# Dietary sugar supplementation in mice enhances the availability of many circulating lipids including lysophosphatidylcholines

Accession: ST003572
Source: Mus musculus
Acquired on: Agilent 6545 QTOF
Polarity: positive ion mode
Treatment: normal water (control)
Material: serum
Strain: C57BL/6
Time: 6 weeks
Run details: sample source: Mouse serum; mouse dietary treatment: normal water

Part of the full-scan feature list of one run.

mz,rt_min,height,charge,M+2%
672.4,23.38,2.9e2,-,-
1230.3,23.39,5.4e2,1,-
1229.3,23.39,4.4e2,-,-
1203.3,23.40,1.2e3,1,-
573.5,23.40,5.2e2,-,-
549.5,23.40,3.2e2,-,-
1001.8,23.40,2.6e2,-,-
1202.3,23.40,9.4e2,-,-
962.7,23.40,4.9e2,-,-
894.7,23.41,9.0e2,1,-
914.8,23.42,1.0e3,1,-
855.7,23.42,6.6e2,1,-
971.9,23.43,1.4e3,-,-
283.3,23.43,6.3e2,-,-
1056.9,23.43,3.9e2,1,-
945.7,23.44,8.1e2,-,-
599.5,23.45,1.6e3,1,-
893.7,23.45,1.6e3,-,-
913.8,23.45,1.2e3,-,-
601.5,23.45,7.3e2,-,-
934.9,23.45,4.1e2,-,-
859.8,23.45,2.9e2,-,-
714.6,23.46,6.7e2,1,-
952.8,23.46,4.7e2,-,-
996.8,23.46,4.6e2,-,-
782.7,23.46,3.3e2,-,-
829.7,23.47,9.4e2,1,-
577.5,23.47,8.0e2,-,-
906.8,23.47,3.3e2,-,-
939.8,23.47,2.7e2,-,-
672.4,23.47,2.5e2,-,-
955.9,23.48,7.3e2,-,-
936.8,23.49,1.3e3,-,-
978.8,23.49,1.2e3,-,-
1021.9,23.49,7.1e2,-,-
938.8,23.49,4.6e2,-,-
963.8,23.49,4.4e2,-,-
478.4,23.49,3.6e2,-,-
429.4,23.49,3.4e2,-,-
808.7,23.50,6.5e2,1,-
